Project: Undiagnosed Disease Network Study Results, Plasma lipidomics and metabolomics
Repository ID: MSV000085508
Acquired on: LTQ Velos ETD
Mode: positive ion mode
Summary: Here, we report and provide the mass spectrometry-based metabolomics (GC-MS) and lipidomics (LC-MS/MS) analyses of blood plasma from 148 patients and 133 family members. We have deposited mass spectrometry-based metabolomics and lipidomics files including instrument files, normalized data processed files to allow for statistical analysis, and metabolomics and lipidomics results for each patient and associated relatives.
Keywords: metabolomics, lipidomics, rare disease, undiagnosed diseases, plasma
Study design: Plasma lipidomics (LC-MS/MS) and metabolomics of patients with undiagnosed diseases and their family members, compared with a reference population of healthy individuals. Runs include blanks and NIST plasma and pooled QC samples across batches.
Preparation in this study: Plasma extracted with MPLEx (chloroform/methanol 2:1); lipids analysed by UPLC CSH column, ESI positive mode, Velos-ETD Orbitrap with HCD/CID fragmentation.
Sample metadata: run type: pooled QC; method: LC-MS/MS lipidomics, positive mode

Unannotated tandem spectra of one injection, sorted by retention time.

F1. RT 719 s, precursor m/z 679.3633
strong (>30%): 621.336 661.257 662.401
medium (5-30%): 281.075 323.008 335.204 341.223 423.187 427.070 428.222 475.363 505.258 520.151 521.347 535.391 619.285 620.395 623.354 643.530 644.157 652.164 657.689

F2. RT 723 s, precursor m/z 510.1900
strong (>30%): 460.953
medium (5-30%): 237.000 237.991 238.992 453.046 454.131

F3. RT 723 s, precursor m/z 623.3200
strong (>30%): 433.155 434.158 623.318
medium (5-30%): 147.117 244.998 377.092 378.095 435.160
weak (<5%): 148.120 295.110 296.113 321.030 566.252

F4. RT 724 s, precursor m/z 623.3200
strong (>30%): 433.102 434.077 566.200 567.170
medium (5-30%): 271.132 272.210 279.119 280.101 296.106 320.963 335.127 336.221 337.149 352.125 377.115 378.089 435.094 454.052 509.119 510.117 511.090 565.222

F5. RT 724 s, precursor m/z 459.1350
strong (>30%): 237.080
medium (5-30%): 163.061 221.085 281.052 355.070
weak (<5%): 149.045

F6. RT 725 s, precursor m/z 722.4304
strong (>30%): 705.521
medium (5-30%): 219.020 369.136 439.715 471.111 552.408 574.203 587.404 595.126 602.462 609.908 659.262 661.548 662.441 669.516 686.420 687.576 690.295 695.192 703.711 704.411
weak (<5%): 617.610

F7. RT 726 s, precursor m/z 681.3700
strong (>30%): 621.265 622.336
medium (5-30%): 370.689 515.846 596.382 616.162 625.025 639.360 662.799 663.620 681.372
weak (<5%): 265.176 269.267 381.404 447.498 537.644 546.946 607.429 620.210

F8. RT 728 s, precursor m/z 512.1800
strong (>30%): 237.080 238.080 239.076
medium (5-30%): 240.077 241.072

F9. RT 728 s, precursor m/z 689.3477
strong (>30%): 184.073 621.312
medium (5-30%): 95.124 130.920 142.008 143.892 152.890 438.065 542.977 645.506 674.860

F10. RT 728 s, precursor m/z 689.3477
strong (>30%): 621.277 629.298 689.355
medium (5-30%): 183.959 313.184 411.176 503.228 532.734 591.511 601.229 603.844 630.187 631.447 654.132 655.345 662.314 671.464 672.386
weak (<5%): 463.296 504.285 553.182 604.582

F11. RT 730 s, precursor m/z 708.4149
strong (>30%): 621.279
medium (5-30%): 486.297 572.908 673.837 676.489 690.563 691.473
weak (<5%): 477.241 523.052 572.203 630.468 651.541

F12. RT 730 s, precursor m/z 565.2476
strong (>30%): 104.107 223.052 279.115 453.123 509.187
medium (5-30%): 105.110 159.081 184.073 193.041 213.164 215.143 243.174 271.206 335.178 377.092 397.059 565.249
weak (<5%): 297.127

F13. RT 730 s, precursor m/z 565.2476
strong (>30%): 509.064
medium (5-30%): 215.067 271.164 279.009 335.075 453.106

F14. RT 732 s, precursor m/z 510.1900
strong (>30%): 461.108
medium (5-30%): 237.042 238.087 239.068 460.280
weak (<5%): 454.190

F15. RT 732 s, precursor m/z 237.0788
strong (>30%): 104.058 219.150
medium (5-30%): 108.984 139.186 158.855 177.169 178.820 181.170 191.177 195.186 210.117
weak (<5%): 133.124

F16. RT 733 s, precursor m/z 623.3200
strong (>30%): 434.158 623.318
medium (5-30%): 147.117 244.998 433.155 435.160
weak (<5%): 148.120 223.052 239.047 295.109 296.111 321.029 377.092 378.095 510.194 511.194 566.251

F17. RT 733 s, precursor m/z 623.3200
strong (>30%): 511.085 566.161 567.140
medium (5-30%): 215.063 242.100 271.152 272.112 273.113 335.073 336.082 337.074 433.051 434.054 453.997 510.125
weak (<5%): 241.112 279.012 280.096 435.085 509.093

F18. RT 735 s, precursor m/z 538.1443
strong (>30%): 104.107
medium (5-30%): 184.073 229.924 269.966

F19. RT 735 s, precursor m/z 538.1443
strong (>30%): 520.881
medium (5-30%): 474.435 504.855 519.535
weak (<5%): 223.019 477.467 492.290

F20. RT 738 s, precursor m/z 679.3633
strong (>30%): 621.355 661.264 662.346 679.371
medium (5-30%): 225.050 335.244 350.929 399.366 456.156 473.353 505.187 549.403 567.259 591.331 594.481 605.228 619.202 620.140 623.352 637.181 643.504 649.316

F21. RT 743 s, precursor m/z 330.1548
strong (>30%): 185.986 207.040 313.140
medium (5-30%): 145.143 188.117 197.016 255.191 258.180 268.183 269.134 270.113 272.043 302.819 311.246 312.134
weak (<5%): 183.028 187.094 271.119 289.074 320.868

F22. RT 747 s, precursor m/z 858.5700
strong (>30%): 800.576 840.410
medium (5-30%): 532.220 586.496 589.455 640.359 696.824 700.312 708.229 754.960 761.388 773.339 796.668 798.469 799.559 801.419 817.781 822.707 823.441 828.609 832.787 841.434

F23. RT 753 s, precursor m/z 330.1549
strong (>30%): 186.137 207.132 268.281
medium (5-30%): 145.172 187.043 254.121 258.087 270.100 272.270 284.340 295.180 302.817 311.261 312.299 313.149
weak (<5%): 294.144

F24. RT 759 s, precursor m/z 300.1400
strong (>30%): 253.249 282.236 283.122
medium (5-30%): 127.074 153.162 169.036 191.173 196.000 200.174 205.073 211.233 225.273 239.120 239.946 243.116 257.148 265.318 268.319 272.307 274.006 276.871 283.783

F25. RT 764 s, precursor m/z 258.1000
strong (>30%): 198.947 239.975 241.170
medium (5-30%): 128.059 134.999 137.133 155.001 186.128 190.017 198.118 212.126 212.957 217.051 222.243 226.220 230.178
weak (<5%): 82.110 88.030 118.869 160.104 181.110 187.214

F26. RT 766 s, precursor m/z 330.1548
strong (>30%): 186.056 207.107
medium (5-30%): 124.026 139.107 145.146 169.122 187.029 197.192 255.176 258.228 270.280 272.325 302.960 311.350 312.352 313.299
weak (<5%): 183.040 184.016 213.218 295.131 299.241

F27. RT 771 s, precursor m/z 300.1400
strong (>30%): 240.291 247.257 282.195 283.251
medium (5-30%): 77.069 97.069 107.012 124.938 166.168 185.100 211.038 219.279 241.135 244.254 252.281 262.010
weak (<5%): 88.094 151.076 272.004

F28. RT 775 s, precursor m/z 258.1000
strong (>30%): 198.954 240.225 241.133
medium (5-30%): 95.048 143.134 168.095 180.970 182.183 186.048 189.962 198.158 217.044 229.229 230.025
weak (<5%): 125.123 166.165 187.088 223.123

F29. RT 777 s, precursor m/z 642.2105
strong (>30%): 237.080 355.070
medium (5-30%): 128.170 149.045 170.141 223.066 266.999 281.052 285.010 299.062 315.242 341.018 359.031 371.100
weak (<5%): 124.005 205.784 228.926 237.275 482.824 551.710 601.990

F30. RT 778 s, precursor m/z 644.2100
strong (>30%): 357.020 373.011 447.057 595.044 609.096
medium (5-30%): 222.959 223.989 225.037 355.096 356.093 371.038 372.055 431.150 445.173 446.147 579.179 594.056 626.447

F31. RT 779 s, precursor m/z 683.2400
strong (>30%): 383.232 493.233 623.291 624.830 665.286
medium (5-30%): 271.126 371.003 384.232 423.118 425.331 494.372 503.377 545.202 547.211 593.456 594.277 598.960 609.280 627.436 647.074 656.338 666.439

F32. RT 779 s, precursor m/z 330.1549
strong (>30%): 330.156
medium (5-30%): 145.105 186.058
weak (<5%): 258.098

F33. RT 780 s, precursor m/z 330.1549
strong (>30%): 186.002 207.089 268.178
medium (5-30%): 145.032 181.068 187.103 255.076 258.076 272.143 295.169 311.333 312.193 313.166 330.153
weak (<5%): 270.142

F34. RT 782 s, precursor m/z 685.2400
strong (>30%): 667.616 668.493
medium (5-30%): 307.230 341.130 373.012 389.184 415.284 430.072 459.383 502.398 570.352 579.425 584.304 599.631 616.912 627.788 628.865 642.170 652.366 655.367 656.399 666.604

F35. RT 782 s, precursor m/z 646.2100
strong (>30%): 357.108 373.146 597.188
medium (5-30%): 208.988 224.941 355.164 356.167 358.270 359.133 372.186 374.216 375.202 447.224 448.146 449.152 525.320 581.095 596.257 610.979 628.605 629.529 637.981

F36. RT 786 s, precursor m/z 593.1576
strong (>30%): 355.108 370.970 533.267 574.411 575.389 584.701
medium (5-30%): 163.061 237.095 356.254 363.240 458.801 488.964 531.508 532.341 534.467 535.278 545.527 551.465 554.875 557.445 576.226 576.851

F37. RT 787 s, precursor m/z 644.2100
strong (>30%): 357.087 594.925
medium (5-30%): 223.005 355.031 356.039 371.139 372.070 373.033 431.063 446.134 447.166 459.206 609.066
weak (<5%): 445.033 593.335 595.907

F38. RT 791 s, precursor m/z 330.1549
strong (>30%): 186.019 207.128 268.285 313.254
medium (5-30%): 73.055 137.077 145.061 169.028 188.119 197.103 253.158 254.220 255.160 256.260 269.257 270.314 272.257 285.854 295.335 302.934 311.291 312.283

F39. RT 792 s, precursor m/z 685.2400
strong (>30%): 170.174 171.140 184.072 310.134 341.022 427.493 493.449 570.404 577.260 629.460 668.435

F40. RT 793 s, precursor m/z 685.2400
strong (>30%): 667.518 668.414
medium (5-30%): 425.196 429.135 430.214 466.393 549.119 570.439 579.495 593.435 597.383 600.247 623.820 625.192 626.450 627.411 642.352 656.430 666.519
weak (<5%): 557.534 648.792 655.586

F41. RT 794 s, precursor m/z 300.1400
strong (>30%): 184.169 258.217 282.228 283.215
medium (5-30%): 82.985 116.078 156.199 168.082 183.161 188.162 198.176 201.779 230.102 237.168 240.062 242.051 244.981 255.152 259.108 281.310
weak (<5%): 139.145

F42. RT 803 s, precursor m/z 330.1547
strong (>30%): 185.996 207.053
medium (5-30%): 145.019 165.105 169.004 187.190 254.231 258.022 267.315 269.255 270.311 272.222 288.165 295.213 311.348 312.270 313.172 320.846
weak (<5%): 203.217 205.231 217.240 240.104

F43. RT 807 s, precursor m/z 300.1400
strong (>30%): 282.195 283.157
medium (5-30%): 97.112 154.108 168.031 194.234 236.049 241.980
weak (<5%): 250.107 258.066

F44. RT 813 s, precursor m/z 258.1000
strong (>30%): 199.054 240.149 241.093
medium (5-30%): 82.060 98.086 125.113 127.982 140.152 157.935 172.094 186.106 187.144 188.162 190.000 198.002 215.242 216.215 222.178 223.242 230.133 239.234
weak (<5%): 183.124

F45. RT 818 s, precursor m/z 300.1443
strong (>30%): 282.181 283.153
medium (5-30%): 79.027 106.144 122.098 139.064 165.149 181.123 186.185 198.952 201.254 227.272 240.128 244.780 247.191 260.291 273.256
weak (<5%): 199.980 264.249 280.277

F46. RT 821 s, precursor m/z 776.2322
strong (>30%): 341.018 355.070 359.029
medium (5-30%): 149.045 184.074 223.064 225.044 266.999 281.051 285.010 299.062 371.103 415.036 429.088

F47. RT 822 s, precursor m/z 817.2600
strong (>30%): 283.015 535.469
medium (5-30%): 557.504 799.734 800.690
weak (<5%): 757.594

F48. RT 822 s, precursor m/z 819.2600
strong (>30%): 282.931 801.352
medium (5-30%): 262.928 386.213 430.436 487.241 493.036 495.480 537.385 558.187 559.485 603.563 610.634 636.664 657.329 670.363 700.778 742.584 745.617 758.649 760.586 802.900

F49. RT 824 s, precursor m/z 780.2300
strong (>30%): 505.049 506.106 507.104 745.228
medium (5-30%): 282.133 283.025 356.100 357.078 358.106 371.265 372.139 373.186 374.203 375.247 430.165 431.153 432.072 433.152 447.088 504.261 743.444 744.559

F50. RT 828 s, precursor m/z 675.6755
strong (>30%): 184.073 185.077
medium (5-30%): 186.078 338.341

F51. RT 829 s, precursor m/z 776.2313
strong (>30%): 184.073 355.070
medium (5-30%): 149.045 223.064 225.043 266.999 281.051 285.010 299.062 341.017 359.029 415.037 429.088
weak (<5%): 371.102 475.003

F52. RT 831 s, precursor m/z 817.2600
strong (>30%): 282.943 535.467
medium (5-30%): 496.322 557.376 799.493
weak (<5%): 265.126 744.352

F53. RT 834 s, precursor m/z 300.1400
strong (>30%): 208.986 282.292 283.224
medium (5-30%): 159.053 200.169 211.258 214.855 223.106 238.218 240.043 255.156 271.188
weak (<5%): 151.179

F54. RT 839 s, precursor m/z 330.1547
strong (>30%): 185.997 207.032
medium (5-30%): 145.064 149.091 186.917 255.034 258.139 268.221 269.210 271.025 272.153 294.895 312.191 313.161
weak (<5%): 133.121 181.991 241.145 269.999 302.759

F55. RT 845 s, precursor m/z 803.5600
strong (>30%): 219.174 220.178
medium (5-30%): 221.181
weak (<5%): 184.073

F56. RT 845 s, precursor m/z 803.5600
strong (>30%): 219.146 220.144 786.315
medium (5-30%): 203.045 221.137 730.494
weak (<5%): 204.164 784.902

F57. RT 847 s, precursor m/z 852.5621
strong (>30%): 449.878 722.626 767.004 792.231 793.362 794.469 797.865 808.364 816.634 834.725 835.519
medium (5-30%): 242.101 664.382 707.419 732.658 734.626 736.804 758.631 760.648 768.163 784.961 789.386

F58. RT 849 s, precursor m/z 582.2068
strong (>30%): 237.090 533.137
medium (5-30%): 311.118 371.082 532.255

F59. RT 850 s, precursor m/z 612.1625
strong (>30%): 223.064 281.051 299.062 355.070
medium (5-30%): 207.031 225.043 285.010 297.083 445.857
weak (<5%): 553.363

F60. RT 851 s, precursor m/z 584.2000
strong (>30%): 237.079 238.080 239.076
medium (5-30%): 313.096
weak (<5%): 311.098

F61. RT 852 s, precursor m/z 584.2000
strong (>30%): 535.111
medium (5-30%): 237.043 238.068 239.044 373.059 534.494

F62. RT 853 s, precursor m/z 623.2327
strong (>30%): 567.243
medium (5-30%): 337.211 339.345 511.239 549.118 563.323 604.380 605.482

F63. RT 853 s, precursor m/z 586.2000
strong (>30%): 237.080 238.080 239.076
medium (5-30%): 240.077 241.072 313.096
